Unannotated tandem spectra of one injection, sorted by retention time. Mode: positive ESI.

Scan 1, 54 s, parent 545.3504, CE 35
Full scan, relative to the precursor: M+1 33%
(59.061,9999)

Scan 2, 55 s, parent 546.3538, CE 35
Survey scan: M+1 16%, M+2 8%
(59.061,9999)
(60.064,605)

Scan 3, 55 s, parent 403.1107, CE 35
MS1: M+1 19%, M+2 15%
(67.085,721)
(132.001,840)
(204.788,936)
(263.265,904)
(403.112,9999)

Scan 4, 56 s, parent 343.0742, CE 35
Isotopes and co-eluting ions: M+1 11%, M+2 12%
(60.402,9037)
(111.718,8603)
(115.811,9760)
(119.774,8476)
(121.565,7499)
(205.507,9999)
(224.396,9306)
(305.061,9496)

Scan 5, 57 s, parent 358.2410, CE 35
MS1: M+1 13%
(76.991,1188)
(88.022,4340)
(116.053,9999)
(314.958,1343)

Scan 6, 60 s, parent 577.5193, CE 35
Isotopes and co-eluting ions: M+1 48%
(67.055,1271)
(69.070,1689)
(71.086,848)
(81.070,2137)
(83.086,1407)
(95.086,2163)
(97.102,901)
(109.102,972)
(560.471,1409)
(577.518,9999)

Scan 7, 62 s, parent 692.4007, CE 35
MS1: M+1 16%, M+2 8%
(119.086,2342)
(133.065,309)
(219.175,219)
(295.119,235)
(545.255,170)
(563.265,189)
(576.508,432)
(577.513,299)
(675.392,347)
(692.403,9999)

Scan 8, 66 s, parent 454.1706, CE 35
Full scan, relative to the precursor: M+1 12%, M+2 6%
(453.169,1745)
(454.173,9999)

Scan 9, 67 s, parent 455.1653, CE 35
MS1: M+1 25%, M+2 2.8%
(454.173,2477)
(455.170,9999)

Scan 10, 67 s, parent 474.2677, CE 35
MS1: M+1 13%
(59.061,9999)
(60.058,235)
(60.064,696)

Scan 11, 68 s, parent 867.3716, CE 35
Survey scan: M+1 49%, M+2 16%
(453.170,9999)

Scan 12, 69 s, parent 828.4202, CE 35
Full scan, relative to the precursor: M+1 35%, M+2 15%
(414.217,9999)

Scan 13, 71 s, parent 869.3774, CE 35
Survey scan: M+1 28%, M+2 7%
(453.169,5258)
(454.173,7836)
(455.170,9999)

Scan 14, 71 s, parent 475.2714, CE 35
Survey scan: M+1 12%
(59.061,9999)
(60.058,402)
(60.064,1200)

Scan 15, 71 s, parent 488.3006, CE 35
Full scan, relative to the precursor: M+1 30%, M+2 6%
(74.097,9999)
(119.086,339)

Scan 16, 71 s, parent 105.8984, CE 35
(50.192,6869)
(51.663,6694)
(64.595,6967)
(78.518,8061)
(82.305,9999)

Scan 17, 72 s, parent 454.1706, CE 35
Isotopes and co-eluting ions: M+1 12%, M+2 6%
(453.169,1629)
(454.173,9999)

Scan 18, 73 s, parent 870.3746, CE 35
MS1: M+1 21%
(199.071,380)
(214.147,513)
(340.714,388)
(402.867,439)
(453.169,1947)
(454.172,5532)
(455.170,9999)
(456.172,7641)
(602.127,435)
(635.856,455)

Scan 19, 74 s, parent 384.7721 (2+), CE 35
(62.060,454)
(81.070,1067)
(84.081,1283)
(102.092,9999)
(123.117,1704)
(202.108,1723)
(284.186,656)
(384.774,9647)
(585.377,1786)
(586.380,560)

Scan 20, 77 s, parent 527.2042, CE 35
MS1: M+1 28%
(59.061,3791)
(102.092,7348)
(113.108,9999)
(154.098,3225)
(197.123,2907)
(228.088,3300)
(321.024,3008)
(457.435,2995)
(522.842,3193)
(527.208,8705)

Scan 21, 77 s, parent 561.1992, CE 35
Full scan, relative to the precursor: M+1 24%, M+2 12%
(59.061,2252)
(86.079,1235)
(89.060,1092)
(149.982,1094)
(149.991,1598)
(150.009,1753)
(192.810,1166)
(230.923,2009)
(461.469,1152)
(561.201,9999)

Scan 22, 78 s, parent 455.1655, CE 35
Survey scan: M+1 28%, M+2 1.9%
(59.061,335)
(102.092,215)
(137.820,194)
(170.946,223)
(307.741,231)
(322.782,236)
(333.938,263)
(417.209,217)
(455.170,9999)

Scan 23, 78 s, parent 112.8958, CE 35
(61.845,8568)
(85.926,9793)
(89.617,9999)
(95.122,8299)
(100.169,8145)

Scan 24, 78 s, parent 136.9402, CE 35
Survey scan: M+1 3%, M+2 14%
(51.022,4565)
(81.070,9999)
(109.011,6074)

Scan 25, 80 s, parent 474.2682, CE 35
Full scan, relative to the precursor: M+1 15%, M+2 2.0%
(59.061,9999)
(60.058,218)
(60.064,746)
(431.217,388)
(474.262,249)

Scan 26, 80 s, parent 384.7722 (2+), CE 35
(59.061,9999)
(84.081,4537)
(91.492,3448)
(102.092,6476)
(114.092,3494)
(149.996,4677)
(215.183,3425)
(384.773,6342)
(459.626,4051)
(762.742,3745)

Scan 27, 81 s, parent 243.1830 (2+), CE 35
(62.060,1304)
(81.070,1727)
(84.081,980)
(102.092,9999)
(103.095,416)
(123.117,2600)
(243.184,3618)
(302.197,3071)
(303.201,390)
(424.307,592)

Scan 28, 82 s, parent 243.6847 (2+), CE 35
(62.060,1247)
(81.070,1791)
(84.081,1106)
(102.092,9999)
(114.092,585)
(123.117,2766)
(243.686,1361)
(302.197,3242)
(303.201,560)
(424.308,530)

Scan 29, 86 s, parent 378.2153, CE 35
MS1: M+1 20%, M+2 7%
(112.896,90)
(378.217,9999)

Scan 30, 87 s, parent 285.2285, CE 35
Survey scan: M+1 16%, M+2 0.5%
(59.061,9999)

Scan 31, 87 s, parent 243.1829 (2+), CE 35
(62.060,994)
(81.070,1030)
(84.081,1038)
(102.092,9999)
(114.092,500)
(123.117,2447)
(173.546,607)
(243.184,3178)
(302.197,2878)
(424.307,560)

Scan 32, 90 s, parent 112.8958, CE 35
(72.034,3926)
(77.890,4022)
(112.896,9999)

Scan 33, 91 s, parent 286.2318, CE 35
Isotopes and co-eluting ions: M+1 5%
(59.061,9999)
(60.058,571)
(60.064,1312)
(94.930,303)
(112.896,200)
(114.092,494)
(251.202,271)

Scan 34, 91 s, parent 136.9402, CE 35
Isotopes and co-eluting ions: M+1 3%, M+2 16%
(55.425,7924)
(55.426,9431)
(60.214,8499)
(60.250,7554)
(60.476,8362)
(85.541,9999)
(98.645,7390)

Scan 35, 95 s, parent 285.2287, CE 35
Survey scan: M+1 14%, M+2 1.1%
(59.061,9999)

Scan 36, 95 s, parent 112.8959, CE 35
(59.586,2907)
(71.899,3335)
(83.306,3340)
(85.361,2684)
(112.896,9999)

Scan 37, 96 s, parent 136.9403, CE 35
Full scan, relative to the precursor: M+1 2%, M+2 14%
(81.070,9999)
(119.036,5533)
(120.045,4957)

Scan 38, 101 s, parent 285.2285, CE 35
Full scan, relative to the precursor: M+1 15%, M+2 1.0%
(59.061,9999)

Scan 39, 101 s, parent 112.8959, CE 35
(53.060,2837)
(69.010,2841)
(95.092,2712)
(112.896,9999)

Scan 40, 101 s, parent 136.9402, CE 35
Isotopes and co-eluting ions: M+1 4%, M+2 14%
(133.872,9999)

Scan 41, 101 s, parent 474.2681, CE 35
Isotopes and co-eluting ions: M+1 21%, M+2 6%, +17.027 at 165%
(59.061,9999)
(60.058,363)
(60.064,525)
(87.992,242)
(112.896,345)
(114.893,217)
(223.795,211)
(225.868,211)
(267.760,211)

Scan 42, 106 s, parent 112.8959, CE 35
(52.300,3632)
(53.705,3955)
(56.824,3322)
(60.772,5158)
(107.218,3827)
(112.896,9999)

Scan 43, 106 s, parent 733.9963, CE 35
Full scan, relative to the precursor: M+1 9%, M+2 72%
(91.967,6484)
(108.993,9999)
(110.991,2981)
(197.974,3291)
(199.971,3676)
(303.980,2893)
(305.978,7255)
(307.975,4614)
(358.981,5610)
(360.978,5175)

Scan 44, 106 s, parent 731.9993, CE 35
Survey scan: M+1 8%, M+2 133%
(91.967,5732)
(108.993,9999)
(110.991,2093)
(197.973,4072)
(199.971,3208)
(303.980,4160)
(305.977,7133)
(356.984,2910)
(358.981,6132)
(360.978,2282)

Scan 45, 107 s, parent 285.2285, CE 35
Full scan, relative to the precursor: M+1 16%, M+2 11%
(59.061,9999)
(102.028,1233)
(109.145,1064)
(114.042,1205)
(142.990,1066)
(154.063,965)
(170.805,1155)
(253.971,1238)

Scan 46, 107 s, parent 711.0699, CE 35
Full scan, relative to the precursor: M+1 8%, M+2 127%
(71.037,1395)
(88.064,4621)
(177.044,7045)
(179.041,4865)
(283.051,7753)
(285.048,9999)
(287.045,2763)
(336.055,2149)
(338.052,4555)
(340.049,1554)

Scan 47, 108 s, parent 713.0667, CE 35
(71.037,1407)
(88.064,3906)
(90.061,1444)
(177.044,5434)
(179.041,6113)
(283.051,4001)
(285.048,9999)
(287.045,5810)
(338.052,3784)
(340.049,2827)

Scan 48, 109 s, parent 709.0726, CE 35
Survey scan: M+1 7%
(71.037,1500)
(88.064,4123)
(177.044,8256)
(179.041,2333)
(230.047,1155)
(283.051,9999)
(285.048,6147)
(336.055,3232)
(338.052,3015)
(391.056,607)

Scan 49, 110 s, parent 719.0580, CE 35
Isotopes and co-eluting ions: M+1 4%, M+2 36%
(88.064,3120)
(90.061,2842)
(179.041,6108)
(181.038,5141)
(285.048,3867)
(287.045,9999)
(289.042,7353)
(291.040,1771)
(340.049,3430)
(342.046,3969)

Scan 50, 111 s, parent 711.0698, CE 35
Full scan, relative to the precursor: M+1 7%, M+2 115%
(177.044,9999)
(179.041,6977)
(181.038,707)
(283.051,1793)
(285.048,2492)
(287.045,621)
(336.055,1570)
(338.052,3125)
(340.049,1046)

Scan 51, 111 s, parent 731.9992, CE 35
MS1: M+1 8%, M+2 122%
(91.967,5756)
(108.993,9999)
(110.991,1869)
(197.974,4475)
(199.971,3134)
(303.980,4367)
(305.977,5956)
(356.984,3159)
(358.981,5561)
(360.979,1854)

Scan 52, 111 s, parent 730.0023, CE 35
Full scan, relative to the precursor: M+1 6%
(91.967,6347)
(108.993,9999)
(126.020,1316)
(197.973,4973)
(199.971,1837)
(250.977,1948)
(303.981,8197)
(305.978,4785)
(356.984,5078)
(358.982,4775)

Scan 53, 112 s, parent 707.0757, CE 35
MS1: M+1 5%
(71.037,810)
(88.064,2330)
(105.090,257)
(124.041,375)
(177.044,5688)
(194.071,238)
(230.047,840)
(283.051,9999)
(336.055,3200)
(389.058,498)

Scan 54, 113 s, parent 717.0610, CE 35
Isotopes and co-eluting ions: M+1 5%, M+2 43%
(88.064,3457)
(90.061,2292)
(177.044,2925)
(179.041,7089)
(181.038,4033)
(285.048,6132)
(287.045,9999)
(289.042,5029)
(340.049,3518)
(342.046,2690)

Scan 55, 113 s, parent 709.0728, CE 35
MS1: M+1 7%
(71.037,1409)
(88.064,4314)
(177.044,8891)
(179.041,2427)
(230.048,1269)
(232.045,626)
(283.051,9999)
(285.048,6425)
(336.054,3637)
(338.051,3081)

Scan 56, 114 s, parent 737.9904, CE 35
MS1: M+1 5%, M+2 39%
(91.967,5073)
(93.964,3547)
(108.993,9999)
(110.991,6005)
(199.971,5893)
(305.978,4907)
(307.975,7719)
(309.972,4343)
(360.978,6640)
(362.975,5610)

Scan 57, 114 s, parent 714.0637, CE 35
(88.064,4721)
(177.044,6083)
(179.041,7167)
(181.038,2060)
(283.051,3257)
(285.048,9999)
(286.044,1877)
(287.045,7280)
(338.052,3745)
(340.049,4426)

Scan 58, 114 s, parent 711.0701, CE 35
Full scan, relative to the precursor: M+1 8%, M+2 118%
(71.037,1395)
(88.064,3845)
(177.044,7275)
(179.041,4814)
(283.051,6757)
(285.048,9999)
(287.045,2342)
(336.054,1990)
(338.052,4069)
(340.049,1474)

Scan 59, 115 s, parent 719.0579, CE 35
(88.064,3479)
(90.061,3073)
(177.044,1824)
(179.041,6279)
(181.038,5605)
(285.048,3908)
(287.045,9999)
(289.042,7621)
(340.048,2729)
(342.046,3208)

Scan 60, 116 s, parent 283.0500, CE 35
(57.086,7817)
(93.882,9213)
(96.969,8456)
(134.096,8925)
(171.019,8837)
(268.174,9999)

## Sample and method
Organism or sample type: Vibrio cholerae
Mass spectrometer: Thermo Fusion Orbitrap
Strain: N16961 background
Method: hilic pos
Material: bacterial cells
Sample: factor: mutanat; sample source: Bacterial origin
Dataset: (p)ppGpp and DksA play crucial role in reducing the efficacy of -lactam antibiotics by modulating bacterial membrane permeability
